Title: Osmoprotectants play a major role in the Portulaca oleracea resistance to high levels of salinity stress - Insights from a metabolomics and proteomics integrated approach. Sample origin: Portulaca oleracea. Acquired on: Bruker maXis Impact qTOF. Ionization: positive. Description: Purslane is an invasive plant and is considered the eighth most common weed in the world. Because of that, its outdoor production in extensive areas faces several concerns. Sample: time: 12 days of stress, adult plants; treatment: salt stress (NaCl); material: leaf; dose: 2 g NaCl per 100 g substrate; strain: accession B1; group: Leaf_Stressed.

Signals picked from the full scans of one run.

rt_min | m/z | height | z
1.53 | 752.450 | 1.1e3 | -
1.53 | 360.323 | 9.0e2 | -
1.53 | 780.557 | 8.7e2 | -
1.53 | 295.226 | 8.6e2 | -
1.53 | 734.492 | 8.0e2 | -
1.54 | 732.479 | 1.4e3 | -
1.54 | 418.286 | 1.3e3 | -
1.55 | 284.957 | 1.6e3 | -
1.55 | 526.431 | 1.0e3 | -
1.55 | 301.214 | 9.7e2 | -
1.56 | 457.261 | 1.8e3 | -
1.56 | 810.529 | 1.1e3 | -
1.56 | 704.484 | 8.7e2 | -
1.56 | 330.176 | 8.2e2 | -
1.57 | 313.274 | 1.3e3 | -
1.57 | 372.885 | 9.1e2 | -
1.57 | 733.480 | 8.0e2 | -
1.58 | 773.521 | 9.9e2 | 1
1.58 | 406.329 | 8.8e2 | -
1.58 | 810.078 | 8.7e2 | -
1.58 | 868.122 | 8.3e2 | -
1.58 | 304.895 | 1.4e3 | -
1.58 | 808.556 | 1.2e3 | -
1.58 | 482.406 | 1.2e3 | -
1.58 | 492.842 | 9.6e2 | -
1.59 | 518.369 | 1.5e3 | -
1.60 | 490.860 | 1.2e3 | -
1.60 | 700.843 | 8.4e2 | -
1.61 | 831.519 | 2.2e3 | -
1.61 | 331.285 | 1.5e3 | -
1.61 | 299.873 | 8.6e2 | -
1.61 | 642.802 | 8.6e2 | -
1.62 | 826.567 | 2.0e3 | 1
1.62 | 415.272 | 9.2e2 | -
1.62 | 371.227 | 8.4e2 | -
1.62 | 373.933 | 8.1e2 | -
1.63 | 812.541 | 2.0e3 | -
1.63 | 489.806 | 1.2e3 | -
1.63 | 471.797 | 1.2e3 | -
1.63 | 377.326 | 1.0e3 | -
1.63 | 661.814 | 9.8e2 | -
1.64 | 310.913 | 1.7e3 | -
1.64 | 379.282 | 1.4e3 | -
1.64 | 297.878 | 1.4e3 | -
1.65 | 813.545 | 1.3e3 | -
1.66 | 827.472 | 1.1e3 | -
1.66 | 838.596 | 1.0e3 | -
1.66 | 473.829 | 9.5e2 | -
1.66 | 495.833 | 8.0e2 | -
1.67 | 955.569 | 1.6e3 | 1
1.67 | 815.528 | 1.5e3 | -
1.67 | 832.527 | 1.4e3 | -
1.67 | 754.466 | 1.2e3 | -
1.67 | 789.514 | 1.1e3 | -
1.67 | 408.310 | 1.0e3 | -
1.67 | 415.300 | 9.9e2 | -
1.67 | 663.453 | 9.5e2 | -
1.67 | 867.618 | 8.9e2 | -
1.67 | 984.202 | 8.6e2 | -
1.68 | 861.479 | 1.1e3 | -
1.68 | 959.965 | 8.9e2 | -
1.68 | 354.283 | 9.1e2 | -
1.68 | 315.156 | 8.3e2 | -
1.69 | 818.552 | 1.1e3 | -
1.69 | 955.184 | 8.2e2 | -
1.69 | 790.516 | 8.1e2 | -
1.70 | 816.535 | 9.6e2 | -
1.71 | 796.512 | 1.4e3 | -
1.71 | 809.575 | 8.4e2 | -
1.72 | 505.854 | 1.5e3 | -
1.72 | 486.306 | 1.2e3 | -
1.72 | 725.563 | 1.0e3 | -
1.72 | 433.331 | 8.6e2 | -
1.72 | 415.272 | 8.6e2 | -
1.72 | 664.460 | 8.3e2 | -
1.73 | 587.358 | 1.2e3 | -
1.74 | 833.536 | 1.3e3 | -
1.74 | 828.582 | 1.1e3 | -
1.74 | 816.572 | 9.1e2 | -
1.75 | 1521.972 | 1.9e3 | -
1.75 | 471.796 | 1.3e3 | -
1.75 | 490.861 | 1.2e3 | -
1.75 | 1222.992 | 1.1e3 | -
1.75 | 331.923 | 1.1e3 | -
1.75 | 335.291 | 1.0e3 | -
1.76 | 495.833 | 1.2e3 | -
1.76 | 299.258 | 8.6e2 | -
1.77 | 436.279 | 1.0e3 | -
1.77 | 834.540 | 8.6e2 | -
1.77 | 568.427 | 8.2e2 | -
1.78 | 520.355 | 2.0e3 | -
1.78 | 830.554 | 1.5e3 | 1
1.78 | 814.518 | 1.4e3 | -
1.78 | 430.911 | 1.2e3 | -
1.78 | 424.896 | 1.2e3 | -
1.78 | 791.531 | 1.1e3 | -
1.78 | 700.843 | 1.1e3 | -
1.78 | 789.545 | 1.0e3 | -
1.78 | 641.387 | 1.0e3 | -
1.78 | 362.926 | 1.9e3 | -
1.78 | 567.420 | 1.2e3 | -
1.78 | 322.913 | 8.6e2 | -
1.79 | 482.405 | 1.1e3 | -
1.79 | 798.564 | 1.1e3 | -
1.79 | 731.470 | 9.4e2 | -
1.80 | 523.863 | 1.3e3 | -
1.80 | 751.538 | 1.1e3 | -
1.80 | 838.598 | 8.8e2 | 2
1.80 | 725.563 | 8.7e2 | -
1.81 | 738.507 | 1.8e3 | -
1.81 | 909.536 | 1.4e3 | 1
1.81 | 794.532 | 1.0e3 | -
1.81 | 489.807 | 9.9e2 | -
1.81 | 631.436 | 9.3e2 | -
1.82 | 730.465 | 1.9e3 | -
1.82 | 808.556 | 1.2e3 | -
1.83 | 788.542 | 1.7e3 | -
1.83 | 368.426 | 1.6e3 | -
1.83 | 772.514 | 1.1e3 | 1
1.83 | 954.683 | 9.5e2 | -
1.83 | 817.542 | 1.3e3 | -
1.83 | 509.849 | 8.8e2 | -
1.84 | 809.572 | 9.8e2 | -
1.85 | 297.243 | 1.0e3 | -
1.85 | 780.557 | 9.7e2 | -
1.85 | 437.186 | 9.4e2 | -
1.85 | 291.268 | 9.3e2 | -
1.85 | 397.272 | 9.3e2 | -
1.85 | 868.121 | 8.8e2 | -
1.85 | 720.190 | 8.0e2 | -
1.86 | 858.540 | 1.8e3 | 1
1.86 | 301.212 | 1.3e3 | -
1.86 | 739.535 | 8.7e2 | -
1.87 | 354.286 | 9.5e2 | -
1.87 | 1222.996 | 8.1e2 | -
1.88 | 359.316 | 1.6e3 | -
1.88 | 332.293 | 1.2e3 | -
1.89 | 439.341 | 1.2e3 | -
1.89 | 300.206 | 1.1e3 | -
1.89 | 360.322 | 9.9e2 | -
1.89 | 382.301 | 9.8e2 | -
1.90 | 324.152 | 9.6e2 | -
1.91 | 790.559 | 1.8e3 | 1
1.91 | 356.909 | 1.4e3 | -
1.91 | 485.359 | 1.0e3 | -
1.92 | 445.367 | 1.0e3 | -
1.93 | 470.333 | 1.3e3 | -
1.93 | 293.283 | 9.0e2 | -
1.93 | 941.550 | 1.3e3 | -
1.93 | 796.547 | 1.2e3 | -
1.93 | 954.684 | 1.2e3 | -
1.93 | 354.284 | 1.1e3 | -
1.94 | 840.545 | 1.5e3 | -
1.95 | 816.575 | 2.2e3 | -
1.95 | 845.501 | 1.4e3 | 1
1.95 | 722.513 | 8.1e2 | -
1.97 | 815.529 | 1.6e3 | -
1.97 | 486.306 | 1.1e3 | -
1.97 | 664.464 | 8.7e2 | -
1.97 | 719.853 | 8.2e2 | -
1.97 | 739.201 | 8.2e2 | -
1.97 | 693.447 | 8.0e2 | -
1.98 | 479.373 | 1.6e3 | -
1.98 | 774.564 | 9.8e2 | -
1.98 | 315.157 | 9.8e2 | -
1.98 | 800.579 | 8.9e2 | -
1.98 | 925.662 | 8.8e2 | -
1.98 | 810.576 | 8.6e2 | -
1.98 | 299.873 | 8.1e2 | -
1.98 | 793.542 | 8.1e2 | -
1.98 | 295.922 | 8.0e2 | -
1.98 | 790.525 | 2.0e3 | 1
1.98 | 336.326 | 1.3e3 | -
1.99 | 832.568 | 1.0e3 | -
2.00 | 424.897 | 1.0e3 | -
2.00 | 803.544 | 9.5e2 | 1
2.01 | 861.476 | 1.2e3 | 1
2.02 | 839.495 | 2.2e3 | 1
2.03 | 310.311 | 9.5e2 | -
2.03 | 661.813 | 8.4e2 | -
2.03 | 1222.991 | 1.0e3 | -
2.03 | 765.467 | 1.0e3 | -
2.03 | 325.310 | 1.0e3 | -
2.03 | 408.310 | 9.2e2 | -
2.03 | 441.373 | 8.2e2 | -
2.04 | 819.562 | 1.1e3 | -
2.04 | 567.421 | 8.9e2 | -
2.05 | 571.472 | 2.1e3 | 1
2.05 | 743.485 | 2.1e3 | 1
2.06 | 463.378 | 1.7e3 | 1
2.06 | 937.586 | 1.2e3 | -
2.06 | 1164.536 | 1.1e3 | -
2.07 | 1096.546 | 1.8e3 | 1
2.07 | 1058.489 | 1.3e3 | 1
2.07 | 681.494 | 1.1e3 | -
2.07 | 964.809 | 1.0e3 | -
2.08 | 1079.519 | 2.2e3 | 1
2.08 | 960.356 | 2.0e3 | 1
2.08 | 436.277 | 1.1e3 | -
2.08 | 964.042 | 1.0e3 | -
